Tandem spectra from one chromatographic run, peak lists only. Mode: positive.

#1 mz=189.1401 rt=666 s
92.0603 20
116.0605 22
117.0693 23
117.8631 4
134.0993 100
135.0996 35
144.0795 18
146.0860 22
149.1206 58
150.1231 27
158.0978 12
159.1029 19
172.1082 17
173.1175 20
174.8211 15
187.1242 6
189.1387 24

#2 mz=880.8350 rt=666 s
226.9512 79
265.9638 29
333.9365 36
362.9288 29
401.9526 40
404.9467 44
430.9204 41
439.2152 34
472.8970 63
474.9146 32
474.9536 31
537.9224 57
540.9012 62
543.8726 41
544.9453 30
608.8777 100
611.1157 37
652.8154 31
676.8712 68
734.3231 35
741.7247 38
741.8870 39
744.8616 29
764.7959 41
765.7869 37
767.4841 41
769.2715 40
776.8301 41
782.7321 38
808.7635 38
813.2976 44
824.4941 30
847.6845 33
877.7054 33
878.1772 32
880.8450 44

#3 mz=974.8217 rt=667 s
90.9788 17
129.9908 16
158.9651 15
226.9562 53
256.9711 15
270.9823 18
335.1705 14
336.9303 18
353.2839 14
354.8867 15
359.0266 15
362.9286 44
413.0728 17
423.1895 18
430.9210 100
472.9129 14
481.8792 15
498.9124 37
498.9834 12
524.8503 15
563.8713 15
566.8929 39
567.8859 18
573.1005 19
634.9023 48
636.9113 13
638.8666 13
658.5178 15
702.8611 13
702.8981 27
769.5034 17
770.8506 18
783.8572 14
802.7978 13
826.2894 14
838.8596 15

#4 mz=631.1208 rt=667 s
135.0014 7
158.9662 22
161.1478 4
174.9527 6
207.1329 6
226.9535 100
227.9504 5
233.1144 5
263.1362 5
265.9686 6
289.1396 5
294.9400 6
362.9307 13
366.9168 8
389.0464 6
399.3155 5
421.2961 6
425.1282 7
430.9338 5
455.2118 5
474.8972 6
476.9291 5
502.2875 6
511.7969 8
539.1765 5
559.5225 5
561.4166 6
575.3372 7
593.4648 4
598.4301 6
602.7513 5
629.4097 5
629.4496 7
629.5577 6
631.1158 13

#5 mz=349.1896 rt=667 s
158.9673 19
166.9337 19
196.9778 17
240.0507 22
242.9765 2
281.0481 11
293.1773 19
306.3773 19
309.1809 17
334.1693 14
335.1778 13
347.2166 15
349.1889 100

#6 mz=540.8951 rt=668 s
129.9888 11
135.0034 12
150.1331 10
158.9665 18
161.0594 8
162.0484 9
162.9440 10
172.1213 12
197.9762 12
200.9546 100
201.9556 10
202.9552 8
202.9920 9
208.1338 10
217.0445 9
226.9553 11
239.9613 8
255.2894 12
263.2169 9
267.1285 10
270.9834 11
277.1581 12
288.8926 10
298.9163 9
335.0430 11
336.9253 10
352.8688 9
366.9130 11
420.8591 11
433.1966 8
490.3081 13
513.8204 10
515.7078 9
537.8003 10
539.2736 10
539.3429 10

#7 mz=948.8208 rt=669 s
90.9788 36
158.9699 36
200.9485 41
201.0544 45
226.9510 100
267.9782 31
272.9860 42
280.1280 34
294.9348 33
333.9583 33
362.9319 40
401.9646 36
404.9220 59
430.9207 36
469.9271 53
469.9875 37
472.9052 99
474.9402 33
474.9636 43
537.9265 62
540.8928 100
540.9896 32
566.8842 63
597.5492 32
597.8071 46
605.8972 34
610.9196 44
647.2947 42
673.9020 32
676.8866 36
678.7778 34
703.3240 44
707.3251 43
724.8246 44
745.7736 34
747.2635 32

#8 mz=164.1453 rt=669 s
91.0833 14
94.0646 11
95.0729 9
105.0435 4
106.0659 19
107.0720 11
107.0847 13
119.0740 9
120.0806 24
121.0893 20
122.0634 11
124.0769 12
133.0752 9
133.0913 9
134.0985 80
135.1057 100
136.0556 5
136.1082 14
137.1116 7
148.1126 29
149.0839 12
149.1212 11
150.1282 12
164.1473 52

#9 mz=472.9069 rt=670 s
129.9871 16
132.9926 18
135.0013 17
150.1233 14
158.9599 14
161.2034 11
175.0370 17
180.1289 17
197.9818 10
200.9564 100
201.1249 6
201.1588 9
203.0913 20
221.9745 20
226.9473 19
226.9989 19
265.9699 35
268.1411 20
270.9800 33
276.9395 19
298.9370 11
307.0918 15
336.9283 15
337.3675 13
380.8700 10
397.1986 20
431.0701 13
431.3553 9
433.4493 18
439.2069 21
444.9059 15
466.4305 15
470.2711 22
470.3909 17
471.3298 11
471.4037 15

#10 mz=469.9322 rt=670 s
116.0573 37
129.9877 100
130.0075 19
130.9737 9
140.1554 29
158.9674 37
164.9443 18
196.1045 29
198.9519 21
200.9553 67
208.9529 26
226.9509 23
265.9653 24
266.1212 26
270.9838 24
271.1346 29
313.8950 21
330.8958 23
375.1896 31
377.2432 21
386.1900 11
429.2333 30
467.2526 24
467.4540 7
467.5429 29
467.8844 19

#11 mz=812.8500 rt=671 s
129.9916 9
135.1087 10
150.1292 100
151.1328 35
152.1418 11
158.9656 19
226.9547 22
265.9676 18
266.9659 8
329.2434 11
332.3128 8
337.9417 9
362.9325 21
364.9410 11
406.9546 8
430.9172 17
431.3925 9
469.9344 16
472.9164 32
527.8821 8
537.9150 15
538.9316 9
540.8898 8
541.9621 8
608.8887 16
619.9341 9
628.8705 8
676.8794 10
678.8452 8
679.9242 9
712.5854 8
712.8617 9
736.2983 9
736.8222 9
744.8691 9
810.5416 8

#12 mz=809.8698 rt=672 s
120.0859 10
129.9871 11
134.0960 13
135.1105 10
150.1293 100
158.9656 11
197.9762 10
199.0024 10
200.9588 24
208.0046 10
219.1224 13
226.9534 35
243.1689 11
265.9637 25
266.9627 12
273.9865 9
294.9394 8
336.9327 9
401.9440 9
404.9182 23
406.9516 12
413.1497 9
466.8356 11
472.9123 13
492.2402 13
506.2471 8
538.9455 8
540.8948 9
570.8492 9
648.8603 8
707.8015 9
758.7976 9
770.8786 8
806.4672 15
806.5049 13
807.5810 8

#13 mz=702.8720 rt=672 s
135.0060 4
150.1233 3
158.9632 7
194.0864 3
197.9818 4
200.9500 4
226.9546 100
227.1788 3
227.9586 7
228.9551 5
242.9331 3
257.0764 3
265.9641 5
289.1701 3
294.9404 11
295.9782 4
336.9326 3
361.0280 3
362.9308 25
388.3284 4
401.2267 3
402.8389 3
430.9178 10
431.9341 4
447.3586 4
474.8879 3
484.8764 3
498.8889 3
499.3792 4
535.4445 4
539.4261 3
594.8037 3
654.7644 3
696.7736 3
699.5184 3
699.7869 3

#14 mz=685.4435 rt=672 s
135.0014 8
158.9675 13
175.0343 8
200.9573 9
202.9949 7
224.0639 7
226.9539 15
271.1477 7
271.9840 8
296.9583 8
298.2664 7
301.0431 9
362.9305 7
363.2739 8
366.9112 7
394.8857 6
411.1215 14
430.9255 14
435.0750 7
447.8872 10
477.3247 6
479.1874 10
508.2776 9
530.8813 9
585.5066 7
616.1937 7
619.5330 7
621.5406 8
624.7798 7
634.1519 7
650.9354 8
680.9417 8
683.4273 6
683.5720 8
683.6442 8
685.4429 100

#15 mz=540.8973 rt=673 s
102.8501 8
129.9883 31
132.9847 15
135.0036 26
150.1355 21
158.9701 14
197.9790 17
200.9552 100
202.9892 12
203.9914 13
221.1184 16
227.9546 14
227.9804 14
237.1120 14
254.2784 17
266.9692 12
269.9659 17
270.9734 16
282.3241 15
299.8805 15
301.3090 13
310.9401 13
336.9253 17
337.1043 11
342.0848 9
377.1930 15
393.1870 13
413.1982 17
435.9015 10
477.2464 18
479.9458 8
492.5405 13
529.2364 11
538.3991 29
538.5806 12
539.3152 11

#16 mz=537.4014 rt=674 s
128.9544 29
129.9836 38
132.9903 26
147.0690 24
158.9623 36
191.0678 28
197.9678 25
198.9603 20
198.9828 32
200.9538 100
226.9529 62
230.9227 34
254.2982 38
264.2770 26
265.9653 26
274.1282 26
282.3241 26
284.3004 35
284.8510 22
296.3207 24
301.2019 21
310.9436 29
330.8741 29
331.2470 33
343.2268 25
345.2059 19
349.2630 35
370.9114 51
372.8879 20
382.2967 34
406.3376 25
472.0694 49
477.3334 26
535.3109 26
535.6103 15
537.4033 61

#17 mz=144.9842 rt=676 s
103.9616 30
104.1398 11
105.9545 27
121.9676 100
122.8496 16
123.9662 77
131.9629 54
133.9589 24

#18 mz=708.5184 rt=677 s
158.9623 5
200.9567 12
226.9531 12
286.9509 5
308.1180 6
325.1037 5
331.6637 6
352.8950 5
362.9250 5
377.2123 6
438.2773 6
439.2278 7
447.9293 5
461.1886 5
495.2744 11
496.2734 9
512.9141 5
526.8400 5
548.3513 5
551.3325 37
552.3427 20
555.3923 5
573.0529 5
607.3990 100
608.3961 20
609.3115 5
609.3987 11
610.4124 8
611.7260 5
639.4855 5
642.4380 5
663.4582 84
663.5425 5
664.4669 40
665.4603 9
665.4668 10

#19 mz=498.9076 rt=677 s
90.9768 8
132.0875 5
158.9651 100
159.0527 3
159.9928 3
161.0164 7
161.1074 2
162.9389 2
165.0543 6
172.1147 7
173.9748 4
197.0840 4
211.1045 7
226.9536 49
227.9555 14
228.9701 8
251.1313 5
294.9348 4
298.9163 4
333.9510 3
357.1887 8
359.8793 6
383.8938 6
429.1591 6
461.4494 4
484.2500 6
495.5662 13
496.3463 6
496.5729 14
497.3266 6

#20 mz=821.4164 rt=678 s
90.9788 12
129.9871 10
157.1035 12
158.0928 11
158.9662 29
161.1065 22
162.1295 13
199.0839 10
200.9528 12
226.9533 20
227.9474 10
281.0681 10
294.9431 13
304.9785 10
309.1459 12
354.8830 10
362.9306 18
366.9130 22
434.9069 19
498.9056 12
504.4889 10
548.9247 14
562.8605 12
581.4301 10
624.8246 11
649.8036 11
654.7899 15
685.1078 11
685.4404 100
686.4412 36
686.9479 11
687.4553 12
689.9819 11
704.4645 11
763.5801 13
819.8605 12

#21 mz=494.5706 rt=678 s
123.9572 3
135.0001 7
190.9715 5
200.0060 3
209.0795 6
218.9206 6
226.9536 4
242.2822 4
266.0984 6
332.3527 5
338.8642 5
349.2035 5
352.0992 7
357.1398 4
362.9705 2
372.1466 4
428.3267 4
475.2486 4
491.0355 2
492.2269 4
492.3550 3
494.5701 100

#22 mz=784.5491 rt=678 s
103.0137 16
107.0747 12
108.0799 12
118.1268 13
122.0976 100
123.0394 16
123.0947 22
124.0889 26
158.9648 22
165.0543 13
184.0686 14
191.1145 12
206.1431 13
226.9544 21
265.9653 24
375.9462 12
378.9311 15
379.9265 23
396.1879 12
398.8623 13
398.8901 13
411.1861 12
422.8457 18
444.9395 13
452.2782 15
498.9123 14
513.3875 13
520.2236 12
565.9858 13
607.4109 15
608.4276 12
639.7975 20
663.4518 28
663.4964 15
685.4321 12
686.4337 19

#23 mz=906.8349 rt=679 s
134.9991 18
158.9676 35
200.9443 19
226.9547 100
227.9624 20
240.1525 17
240.1999 25
241.1095 21
242.2791 20
242.9300 19
243.0851 25
243.9423 19
244.2315 23
245.2309 17
247.1294 20
277.1481 19
294.9314 24
362.9270 51
363.9486 23
430.9170 81
431.9167 18
473.1207 16
495.8719 22
498.9092 75
499.9104 22
537.9301 16
566.8937 53
569.6801 18
573.8821 19
595.8963 20
634.9161 16
650.4074 23
677.7568 16
685.4254 38
701.4463 21
702.8470 28

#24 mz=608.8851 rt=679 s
121.0584 14
129.9916 12
135.0029 23
158.9645 45
174.9474 12
197.9762 13
200.9547 100
201.9556 13
202.9892 16
221.9716 16
226.9535 27
235.9061 13
240.1031 16
254.2792 15
265.9673 19
266.9646 16
268.9449 16
270.0902 15
270.9804 26
281.0581 18
312.9789 15
324.3434 17
336.9367 42
337.9380 28
338.0734 18
339.1500 14
355.0780 12
366.9168 13
371.1682 16
380.8738 13
404.9152 15
420.8550 15
426.8699 12
505.3833 15
541.3718 16
564.4055 13

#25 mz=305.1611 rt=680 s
91.0537 34
126.9845 29
136.9322 32
179.0700 29
212.2412 98
213.2407 24
215.8207 9
262.1331 22
305.1587 100

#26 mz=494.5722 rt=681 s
90.9770 5
121.0628 2
123.0394 4
158.9648 9
192.0759 5
198.2367 4
226.9719 7
242.2914 6
242.9269 4
243.2900 5
270.3192 7
272.8873 2
293.2352 5
302.8898 3
305.0967 2
357.1498 4
359.1888 3
378.1560 5
381.3006 5
425.2431 4
459.2503 5
490.5329 3
491.2693 3
492.2986 5
492.5272 4
494.5703 100

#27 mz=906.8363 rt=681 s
226.9551 45
227.9597 11
244.2253 17
246.2073 14
321.2077 12
362.9327 85
363.9266 17
381.2973 13
411.1901 17
430.8553 17
430.9209 100
431.9141 32
432.9274 16
443.9326 13
472.8956 12
495.2296 15
498.9052 50
514.9082 18
539.9069 11
551.3380 11
556.8566 12
566.8857 27
567.8907 20
569.8749 13
594.9105 11
631.3084 13
634.8788 12
635.8821 12
636.8862 11
647.3403 11
687.3653 17
702.8572 21
723.8123 16
730.8165 11
748.7549 13
770.8676 14

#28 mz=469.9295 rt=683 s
129.9877 100
132.9903 25
156.9987 28
158.9624 20
197.9826 42
198.1611 12
200.9552 34
219.1018 37
226.9610 27
240.9241 10
244.8944 27
265.9621 29
267.2814 14
308.9115 18
331.2217 23
375.3361 17
399.2042 17
401.3065 21
431.0329 19
438.0607 5
446.8769 29

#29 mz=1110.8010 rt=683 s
226.9546 42
227.0678 39
311.0103 51
430.9131 100
446.9652 43
486.9295 41
566.8952 36
567.9192 46
620.5338 33
669.1937 31
693.8820 33
702.8722 51
704.8554 30
742.8796 30
770.8676 32
799.8232 57
838.8359 35
906.8412 94
927.5673 34
941.3651 51
971.8206 47
974.8053 63
974.8754 31
975.8017 31
996.2175 32
1016.8576 58
1019.2706 58
1032.2479 37
1035.7869 39
1042.7994 43
1043.8022 36
1052.2229 40
1054.8132 36
1054.8972 32
1064.7646 50
1071.7441 44

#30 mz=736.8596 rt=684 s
90.9751 17
158.9618 33
200.9600 21
226.9516 100
227.9534 14
256.9679 17
265.9671 22
270.9851 24
271.2460 20
294.9408 16
326.8999 21
327.2315 15
329.2470 15
336.9383 32
338.9485 14
352.8988 14
362.9310 29
368.8789 19
374.9776 20
379.9190 18
382.3006 16
397.0876 14
430.9195 14
435.0833 15
439.2528 23
465.2063 16
487.9665 22
494.8975 16
499.2547 16
524.8730 15
558.8401 21
586.8992 20
628.3068 20
665.5280 17
694.5898 14
733.4389 17

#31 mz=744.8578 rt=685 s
107.9724 21
125.1299 20
151.1321 15
158.9672 18
197.9790 19
200.9537 44
226.9533 100
241.2455 20
242.9238 16
265.0055 20
265.9636 63
266.9627 16
268.9695 18
270.9789 45
272.0266 14
295.9440 14
303.1289 15
327.0335 16
336.9303 81
404.9193 38
405.0829 15
430.9145 21
431.8721 14
434.8799 15
461.2869 15
465.2664 16
469.9185 22
472.9031 25
515.9113 14
540.9095 17
582.8706 20
599.5698 16
652.8561 16
676.9125 16
686.4473 15
701.5139 17

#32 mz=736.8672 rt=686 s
135.0014 82
136.9648 43
158.9648 90
200.9584 56
226.9592 46
228.9611 47
244.9318 42
270.9576 34
309.2474 38
311.1648 35
314.1031 42
335.1377 36
354.8972 48
362.9247 100
363.9266 40
376.8877 44
378.3341 41
380.2061 34
381.3040 36
412.4421 42
430.9236 76
431.0371 42
437.1947 36
446.9863 39
461.8855 41
462.8647 37
467.2173 36
472.9173 35
498.9062 36
533.2501 43
570.8873 36
603.1954 36
608.9005 37
616.3419 60
638.9068 45
703.8888 42

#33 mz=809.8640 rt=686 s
133.0867 5
150.1290 100
151.1350 15
158.9672 8
200.9556 9
218.9310 7
226.9579 17
242.9278 6
254.9461 5
265.9619 6
293.1705 6
294.9348 5
336.9298 11
341.0659 8
345.2392 5
362.9319 9
368.8713 6
376.2813 8
401.9437 12
402.9348 4
404.9163 10
431.9259 6
434.2162 5
447.9167 5
469.9331 5
472.7874 5
472.9027 5
498.9228 6
499.1168 5
566.8857 5
586.8172 5
597.8314 5
608.5208 7
608.9873 5
634.9189 5
806.8912 6

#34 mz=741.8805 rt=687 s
132.9971 20
135.0086 28
200.9565 39
201.9584 21
208.9442 16
226.9529 90
228.9611 23
243.9485 18
265.9668 77
270.9675 19
277.1481 22
294.9485 18
296.9994 16
307.1511 18
317.2217 17
336.9336 100
362.9391 41
369.1771 24
379.1552 19
381.3067 20
382.3067 16
383.1844 19
401.9349 33
404.9227 34
405.9325 18
465.2278 19
472.9111 21
543.3158 20
582.8823 24
607.4658 24
609.4933 19
673.8351 23
675.4890 25
676.5157 32
683.5096 17
683.5720 16

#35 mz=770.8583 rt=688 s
106.9532 5
150.1331 5
158.9682 15
184.0794 4
198.9772 6
200.9488 7
226.9534 100
228.9581 6
271.0952 6
294.9417 8
296.3344 4
345.9236 6
362.9330 52
363.9376 7
365.0170 5
371.0570 6
402.9108 5
428.1784 4
430.9204 41
431.9208 10
434.9214 6
439.2194 7
447.3608 5
493.2297 5
498.9232 9
499.9179 5
533.2639 5
566.9094 5
568.8966 4
573.6009 5
582.8418 5
614.8161 5
634.8788 5
661.8519 5
701.5179 7
702.5163 5

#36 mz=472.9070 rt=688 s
90.9793 40
129.9848 24
132.9926 30
135.0030 100
148.0021 32
158.9641 15
200.9502 32
201.9556 10
226.9569 22
231.1012 33
258.0953 19
261.1256 34
270.9773 25
271.1116 24
274.0260 19
368.1530 28
402.8589 21
406.1530 19
453.3115 30
471.3415 36
471.3753 31

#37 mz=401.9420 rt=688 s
129.9878 100
176.9908 29
181.0917 38
197.9762 27
200.9500 26
265.9621 33
268.1248 45
271.1772 42
303.0492 57
345.2540 40
362.9098 48
380.9166 9
399.3195 57

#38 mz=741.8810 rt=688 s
150.1331 20
158.9656 19
161.1705 18
175.0396 20
200.9523 73
226.9547 96
226.9899 16
241.2455 18
253.0525 22
265.9655 100
266.9659 22
270.9806 16
312.8662 21
330.2408 21
333.2785 18
333.9438 24
336.9290 47
352.0357 18
362.9306 18
381.2999 21
397.2820 21
401.9351 21
404.9235 21
430.9267 23
436.9367 22
465.2192 22
472.9029 37
474.9406 17
502.8899 18
561.8317 24
582.8947 33
599.0096 20
613.8838 22
702.5905 18
739.5420 20
739.7639 19

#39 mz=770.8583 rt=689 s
158.9664 27
177.1047 7
200.9556 9
226.9538 100
227.9585 6
228.9650 7
270.9707 5
294.9384 15
295.9440 6
343.8576 5
362.9318 63
363.9318 15
364.9348 8
365.9872 5
366.1015 5
375.9340 4
378.0941 5
390.8582 5
430.9183 35
431.9147 5
432.9232 4
438.1982 5
456.8838 6
465.2234 6
498.9086 9
500.8479 4
500.9058 5
507.1342 5
520.8593 5
523.1738 6
533.2317 7
547.9506 6
593.8285 7
634.8938 5
682.7969 6
728.8809 5

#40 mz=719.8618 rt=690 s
135.0032 37
158.9645 28
184.0821 17
200.9539 24
226.9518 100
240.9149 18
242.9222 20
243.9406 25
265.9686 16
270.9795 17
292.9661 16
294.9383 18
310.9106 23
311.0138 22
329.1531 17
336.9307 16
345.2392 20
359.1171 20
377.9973 24
381.3128 18
390.2210 18
441.2112 18
446.9148 34
447.8914 18
447.9377 20
529.7676 16
534.8644 16
540.8229 18
570.9491 22
584.2071 17
640.1751 17
675.4970 31
692.8234 18
716.6825 18
717.8386 17
718.3612 25
